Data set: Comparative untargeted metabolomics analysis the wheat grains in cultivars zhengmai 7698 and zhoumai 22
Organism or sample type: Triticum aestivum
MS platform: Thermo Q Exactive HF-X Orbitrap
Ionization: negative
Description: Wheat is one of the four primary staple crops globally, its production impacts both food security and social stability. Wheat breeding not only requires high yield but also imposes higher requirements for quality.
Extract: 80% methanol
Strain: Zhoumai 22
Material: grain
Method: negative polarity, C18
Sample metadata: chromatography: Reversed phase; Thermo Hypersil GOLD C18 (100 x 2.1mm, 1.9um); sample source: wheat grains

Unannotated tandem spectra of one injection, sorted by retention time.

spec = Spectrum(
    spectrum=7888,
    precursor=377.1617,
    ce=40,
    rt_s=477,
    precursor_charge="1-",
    mz=np.array([377.162,337.004,301.000,300.963,265.148,240.991,240.932,215.911,174.957,112.986,110.975,104.953,96.959]),
    rel=np.array([17.4,2.9,5.1,2.3,100.0,2.7,6.2,23.3,2.4,3.0,2.2,12.6,50.0])
)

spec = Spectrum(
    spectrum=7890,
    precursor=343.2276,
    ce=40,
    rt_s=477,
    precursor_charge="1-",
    mz=np.array([343.232,325.219,322.997,302.991,300.999,299.242,283.003,281.231,280.852,273.190,262.995,251.153,233.156,206.898,178.909,59.013]),
    rel=np.array([100.0,13.5,25.6,12.4,57.0,12.2,15.8,17.5,8.6,12.6,10.3,9.4,11.8,16.9,8.9,13.9])
)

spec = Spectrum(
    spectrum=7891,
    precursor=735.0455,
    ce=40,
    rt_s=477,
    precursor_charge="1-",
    mz=np.array([301.012,300.974,215.199,215.172,149.008]),
    rel=np.array([27.6,33.3,76.3,100.0,17.6])
)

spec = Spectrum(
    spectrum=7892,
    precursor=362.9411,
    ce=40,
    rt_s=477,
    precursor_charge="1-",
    mz=np.array([361.207,342.998,317.210,316.201,302.989,300.991,295.228,295.193,295.175,294.216,279.201,278.116,277.217,265.151,237.066,226.966,221.743,215.174,195.139,183.104,171.102,165.130,158.978,153.128,130.983,114.989,113.097,59.013]),
    rel=np.array([2.9,1.5,20.3,1.7,1.6,1.5,100.0,3.8,2.7,5.4,1.3,1.2,31.7,1.1,1.1,8.1,2.0,4.4,9.7,1.8,17.7,1.4,17.6,1.0,8.8,3.8,1.2,1.2])
)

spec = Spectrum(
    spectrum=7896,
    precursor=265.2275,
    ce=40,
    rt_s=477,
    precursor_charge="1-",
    mz=np.array([96.959,79.956]),
    rel=np.array([100.0,1.3])
)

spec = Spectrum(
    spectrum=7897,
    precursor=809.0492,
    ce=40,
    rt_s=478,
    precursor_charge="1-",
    mz=np.array([710.894,710.769,301.024,300.982,70.879]),
    rel=np.array([19.1,22.7,13.9,100.0,11.7])
)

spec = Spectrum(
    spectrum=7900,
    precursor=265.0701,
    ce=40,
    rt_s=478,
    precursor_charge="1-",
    mz=np.array([96.959,79.956]),
    rel=np.array([100.0,1.2])
)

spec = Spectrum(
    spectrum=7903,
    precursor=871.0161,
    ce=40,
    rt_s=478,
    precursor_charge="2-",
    mz=np.array([483.758,459.932,415.501,301.014,300.965,221.752,221.731,221.711,168.280,142.062]),
    rel=np.array([57.8,67.0,52.9,91.5,96.1,77.3,100.0,56.4,52.1,46.0])
)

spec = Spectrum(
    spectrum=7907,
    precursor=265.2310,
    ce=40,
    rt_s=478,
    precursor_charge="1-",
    mz=np.array([96.959]),
    rel=np.array([100.0])
)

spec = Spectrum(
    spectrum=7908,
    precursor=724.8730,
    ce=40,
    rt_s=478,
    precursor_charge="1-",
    mz=np.array([710.414,301.013,300.970,216.870]),
    rel=np.array([76.8,96.4,100.0,26.9])
)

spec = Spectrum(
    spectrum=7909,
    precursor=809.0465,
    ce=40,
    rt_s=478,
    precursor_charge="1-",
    mz=np.array([710.375,520.655,482.913,312.089,301.019,300.971,216.995,216.965,216.944,216.925,184.101,86.053]),
    rel=np.array([37.9,28.7,27.8,25.4,38.3,100.0,25.9,49.5,70.5,52.6,24.7,21.7])
)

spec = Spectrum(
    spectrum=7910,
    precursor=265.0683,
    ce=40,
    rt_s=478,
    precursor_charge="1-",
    mz=np.array([96.959,79.957]),
    rel=np.array([100.0,1.1])
)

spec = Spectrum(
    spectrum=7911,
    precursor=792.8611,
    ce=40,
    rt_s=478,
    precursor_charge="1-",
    mz=np.array([710.150,301.018,300.976,125.298,72.620,62.531,62.528,59.476]),
    rel=np.array([37.8,29.4,100.0,15.4,16.5,19.6,37.1,15.8])
)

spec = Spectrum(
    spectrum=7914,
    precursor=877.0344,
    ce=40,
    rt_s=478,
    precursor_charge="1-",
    mz=np.array([516.866,460.031,301.008,300.953,221.743,134.014]),
    rel=np.array([25.8,28.3,100.0,41.5,57.0,25.7])
)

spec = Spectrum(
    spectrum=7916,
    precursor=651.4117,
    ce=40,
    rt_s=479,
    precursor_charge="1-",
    mz=np.array([568.027,301.012,300.967,265.152,174.957,96.959,94.079,79.024]),
    rel=np.array([20.8,100.0,92.5,73.7,40.3,20.9,19.9,19.2])
)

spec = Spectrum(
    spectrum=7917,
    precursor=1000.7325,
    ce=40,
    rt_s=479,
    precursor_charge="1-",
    mz=np.array([948.928,709.770,646.544,300.991,279.234,270.033,86.933]),
    rel=np.array([14.8,35.9,14.9,100.0,77.1,13.1,13.6])
)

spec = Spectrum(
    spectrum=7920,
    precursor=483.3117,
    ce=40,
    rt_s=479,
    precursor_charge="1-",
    mz=np.array([483.312,441.302,415.129,359.260,315.269,312.125,301.019,300.979,216.965,216.945,216.924,214.078,214.023,213.991,213.956,213.930,213.905,123.044,81.033,79.054]),
    rel=np.array([93.7,1.7,1.2,5.5,2.8,1.0,1.4,2.4,1.4,2.6,2.2,1.0,1.7,7.6,1.8,1.3,1.3,100.0,21.7,1.3])
)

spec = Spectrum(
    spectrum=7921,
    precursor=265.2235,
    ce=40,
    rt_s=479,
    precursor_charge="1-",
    mz=np.array([213.851,96.959,79.956]),
    rel=np.array([4.6,100.0,1.1])
)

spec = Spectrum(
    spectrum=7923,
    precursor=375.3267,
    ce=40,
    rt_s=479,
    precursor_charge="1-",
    mz=np.array([375.327,354.988,334.996,333.321,324.991,314.987,301.010,300.969,238.931,214.094,194.780,170.945,112.984,102.956,96.960,81.034]),
    rel=np.array([100.0,1.9,2.5,6.7,1.8,2.7,5.5,5.4,8.9,2.0,2.0,4.6,9.6,39.7,2.1,2.1])
)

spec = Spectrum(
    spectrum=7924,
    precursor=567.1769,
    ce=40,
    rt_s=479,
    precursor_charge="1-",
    mz=np.array([496.970,431.209,363.214,301.011,300.980,295.230,294.957,248.960,226.969,158.979,149.131,130.983,112.985,90.879]),
    rel=np.array([8.3,8.6,43.9,6.5,13.5,23.2,10.4,8.3,19.2,31.5,7.6,11.6,100.0,7.5])
)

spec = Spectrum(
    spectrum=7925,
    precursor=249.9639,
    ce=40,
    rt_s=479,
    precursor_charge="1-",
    mz=np.array([239.900,121.060,113.988,112.984,97.880,93.868]),
    rel=np.array([4.7,5.1,100.0,92.2,4.9,4.5])
)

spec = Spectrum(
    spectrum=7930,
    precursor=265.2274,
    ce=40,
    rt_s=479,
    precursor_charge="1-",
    mz=np.array([96.959,79.957]),
    rel=np.array([100.0,1.0])
)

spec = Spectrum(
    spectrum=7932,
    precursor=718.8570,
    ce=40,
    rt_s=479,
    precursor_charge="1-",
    mz=np.array([522.114,476.143,301.009,300.973]),
    rel=np.array([58.6,53.2,91.3,100.0])
)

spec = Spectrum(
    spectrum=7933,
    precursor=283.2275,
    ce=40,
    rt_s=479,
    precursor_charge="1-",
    mz=np.array([283.228,265.221,262.997,242.990,235.003,232.986,216.991,214.995,205.044,202.995,198.055,194.989,166.993,158.835,141.093,128.996,92.857,89.024,58.993]),
    rel=np.array([100.0,5.5,5.4,5.5,2.1,3.0,5.1,3.9,2.1,2.5,2.1,4.4,4.5,2.0,4.7,2.3,2.1,2.0,2.1])
)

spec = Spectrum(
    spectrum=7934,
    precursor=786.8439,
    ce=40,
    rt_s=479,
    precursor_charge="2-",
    mz=np.array([1403.259,709.414,707.033,547.300,522.896,360.078,300.988,265.149,216.974,216.953,216.932,216.911,181.104,179.493,174.956,171.400]),
    rel=np.array([22.4,18.0,23.3,21.4,19.6,21.6,100.0,21.3,22.5,52.7,64.1,33.2,17.0,17.2,25.6,22.1])
)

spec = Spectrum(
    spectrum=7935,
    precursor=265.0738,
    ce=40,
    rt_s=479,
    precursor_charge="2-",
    mz=np.array([301.014,300.971,96.959]),
    rel=np.array([1.2,1.4,100.0])
)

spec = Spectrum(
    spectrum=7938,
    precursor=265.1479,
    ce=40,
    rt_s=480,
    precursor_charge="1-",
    mz=np.array([265.148,216.277,96.959,79.956]),
    rel=np.array([100.0,2.1,85.8,1.3])
)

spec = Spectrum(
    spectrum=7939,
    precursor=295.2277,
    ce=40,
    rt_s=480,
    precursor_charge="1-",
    mz=np.array([295.228,277.217,277.184,220.137,195.138,171.102,158.977,130.984,125.097,114.989,113.097,59.013]),
    rel=np.array([100.0,27.2,1.3,1.4,2.7,18.3,3.2,1.5,0.5,0.6,0.5,0.7])
)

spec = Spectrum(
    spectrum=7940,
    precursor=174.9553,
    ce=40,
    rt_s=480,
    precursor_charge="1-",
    mz=np.array([174.955,160.976,146.960,146.932,118.965,102.970]),
    rel=np.array([15.9,3.5,100.0,1.1,32.3,1.1])
)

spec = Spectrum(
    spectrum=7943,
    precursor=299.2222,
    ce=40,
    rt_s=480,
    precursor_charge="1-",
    mz=np.array([299.223,282.997,281.212,278.989,259.003,238.996,237.222,230.989,218.989,202.996,190.994,185.010,150.990,94.924,87.040,79.957,56.970,53.962]),
    rel=np.array([100.0,4.9,49.5,8.6,5.7,7.1,26.5,4.0,5.4,3.2,4.3,12.4,3.6,3.2,3.5,3.8,3.3,2.5])
)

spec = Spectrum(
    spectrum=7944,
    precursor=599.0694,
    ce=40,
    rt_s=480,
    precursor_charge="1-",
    mz=np.array([300.978,265.149,264.885,203.006,174.956,128.152,121.121,96.960,95.867,53.059]),
    rel=np.array([100.0,89.8,50.0,38.8,66.8,42.1,34.8,46.8,39.3,38.4])
)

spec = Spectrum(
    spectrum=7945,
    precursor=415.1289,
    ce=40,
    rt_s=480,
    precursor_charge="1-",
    mz=np.array([415.129,394.993,374.998,351.715,305.843,301.001,300.966,278.917,185.078,133.167,89.024,59.013]),
    rel=np.array([100.0,3.3,3.2,2.9,2.7,6.1,3.0,4.0,30.9,2.6,2.9,4.7])
)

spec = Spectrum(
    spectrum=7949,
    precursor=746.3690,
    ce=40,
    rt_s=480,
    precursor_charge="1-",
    mz=np.array([710.206,447.134,318.318,300.985,280.236,279.233,256.236,255.233,231.167,152.997,87.890,78.959,78.954]),
    rel=np.array([12.0,7.0,7.2,47.2,78.1,100.0,33.6,53.8,7.0,26.0,6.8,29.9,6.5])
)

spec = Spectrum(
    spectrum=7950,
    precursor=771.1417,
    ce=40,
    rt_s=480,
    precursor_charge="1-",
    mz=np.array([761.892,710.504,710.387,669.907,301.019,300.977,295.361,279.238,96.981]),
    rel=np.array([16.2,24.3,21.5,18.1,26.1,100.0,16.9,28.4,18.2])
)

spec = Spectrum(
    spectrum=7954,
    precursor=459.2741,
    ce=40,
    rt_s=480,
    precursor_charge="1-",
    mz=np.array([459.271,399.219,391.285,323.112,301.011,300.972,300.032,265.148,214.778,214.752,141.824,135.045,131.102,96.960]),
    rel=np.array([100.0,9.9,74.7,15.7,11.6,9.4,5.2,32.0,35.5,37.3,4.9,9.3,5.0,17.1])
)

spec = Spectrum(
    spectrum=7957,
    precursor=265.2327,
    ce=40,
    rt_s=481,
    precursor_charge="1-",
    mz=np.array([213.836,96.959]),
    rel=np.array([3.8,100.0])
)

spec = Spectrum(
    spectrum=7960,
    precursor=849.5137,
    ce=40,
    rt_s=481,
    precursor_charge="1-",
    mz=np.array([300.994,279.236,271.228,241.014,239.728,152.996,152.887,96.969,78.958,73.933]),
    rel=np.array([36.2,58.5,70.4,51.6,13.8,20.5,16.0,24.7,100.0,12.3])
)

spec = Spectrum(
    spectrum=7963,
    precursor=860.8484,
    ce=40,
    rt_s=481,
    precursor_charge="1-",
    mz=np.array([709.750,705.247,528.386,300.986,120.923]),
    rel=np.array([26.6,13.5,13.0,100.0,11.5])
)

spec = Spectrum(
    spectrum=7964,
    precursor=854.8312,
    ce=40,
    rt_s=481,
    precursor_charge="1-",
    mz=np.array([710.047,709.921,300.998,268.854,168.885,153.160]),
    rel=np.array([13.2,24.2,100.0,12.7,11.6,11.5])
)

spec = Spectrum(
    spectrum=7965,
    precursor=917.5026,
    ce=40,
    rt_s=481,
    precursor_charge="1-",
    mz=np.array([884.881,744.460,709.801,709.674,300.979,240.231]),
    rel=np.array([17.6,16.4,29.3,16.5,100.0,15.5])
)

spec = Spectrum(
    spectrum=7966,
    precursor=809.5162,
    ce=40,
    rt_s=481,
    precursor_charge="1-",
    mz=np.array([710.519,371.202,301.003,300.961,255.236,202.931,78.959]),
    rel=np.array([40.9,11.7,100.0,24.9,20.9,10.7,15.3])
)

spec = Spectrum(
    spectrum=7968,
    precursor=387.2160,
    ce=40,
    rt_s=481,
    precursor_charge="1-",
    mz=np.array([387.222,366.987,353.429,341.213,319.227,301.019,300.977,286.998,265.154,250.966,244.852,222.931,182.947,180.975,167.108,159.200,148.118,114.989,112.985,76.926,71.076]),
    rel=np.array([33.7,22.0,10.8,16.4,56.0,20.4,71.1,14.1,13.1,15.9,8.6,9.9,14.7,16.9,20.8,10.7,10.6,48.9,100.0,9.4,8.7])
)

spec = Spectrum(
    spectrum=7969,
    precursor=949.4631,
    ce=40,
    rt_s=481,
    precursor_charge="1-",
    mz=np.array([301.023,300.968,274.391,221.731,180.244,130.589,105.507,85.840,74.605]),
    rel=np.array([72.9,100.0,34.6,66.1,27.9,29.6,27.4,27.4,25.7])
)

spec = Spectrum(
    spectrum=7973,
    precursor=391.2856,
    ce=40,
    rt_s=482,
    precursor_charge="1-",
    mz=np.array([391.285,365.312,355.270,347.296,345.279,343.270,329.288,327.273,302.989,300.986,266.987,265.151,255.235,216.106,216.080,96.960]),
    rel=np.array([100.0,1.3,1.6,0.8,5.3,1.5,0.8,2.1,0.7,1.5,0.6,1.7,0.8,2.0,3.2,0.8])
)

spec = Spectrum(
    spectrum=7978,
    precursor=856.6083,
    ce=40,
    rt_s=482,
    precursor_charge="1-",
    mz=np.array([647.832,300.981,241.929,184.913,64.050]),
    rel=np.array([59.0,100.0,54.3,66.0,50.8])
)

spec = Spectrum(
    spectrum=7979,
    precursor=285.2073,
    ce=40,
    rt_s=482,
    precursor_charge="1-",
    mz=np.array([264.994,245.011,244.988,239.206,221.194,216.992,216.947,178.994,148.957,145.863,120.961,78.958,59.013]),
    rel=np.array([41.0,11.6,29.0,12.6,8.6,30.3,23.2,22.5,100.0,8.6,36.8,16.3,11.7])
)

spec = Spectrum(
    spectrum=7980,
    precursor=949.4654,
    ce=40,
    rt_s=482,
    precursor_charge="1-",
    mz=np.array([942.904,710.689,583.941,301.002,300.938,221.744,180.799,70.030]),
    rel=np.array([25.7,40.0,23.1,100.0,31.8,46.7,23.2,23.4])
)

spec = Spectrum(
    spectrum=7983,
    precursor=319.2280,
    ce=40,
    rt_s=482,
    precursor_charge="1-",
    mz=np.array([319.228,305.693,301.009,300.966,298.998,290.988,278.990,259.003,257.230,250.997,238.996,235.001,214.188,214.162,182.977,167.107,143.110,114.989,112.985,59.013]),
    rel=np.array([100.0,4.4,13.8,10.2,13.9,4.9,17.8,5.9,6.2,5.3,5.7,5.3,20.8,51.4,4.8,42.1,4.6,41.2,68.0,5.4])
)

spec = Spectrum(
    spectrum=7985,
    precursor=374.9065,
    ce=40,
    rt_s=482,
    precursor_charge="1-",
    mz=np.array([354.984,334.996,333.323,314.992,301.001,300.964,284.856,238.931,170.944,112.985,110.863,102.956,87.011,81.034]),
    rel=np.array([5.4,4.3,12.7,5.2,14.1,5.6,3.2,23.3,14.6,20.7,3.0,100.0,2.9,4.7])
)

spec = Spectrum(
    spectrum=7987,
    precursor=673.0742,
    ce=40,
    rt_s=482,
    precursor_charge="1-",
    mz=np.array([443.294,300.992,115.108,109.956,84.952]),
    rel=np.array([28.3,100.0,25.8,23.7,23.3])
)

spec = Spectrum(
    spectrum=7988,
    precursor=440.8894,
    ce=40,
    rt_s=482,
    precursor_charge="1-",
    mz=np.array([304.913,300.986,174.956,146.960,128.095]),
    rel=np.array([76.6,56.3,100.0,61.0,6.5])
)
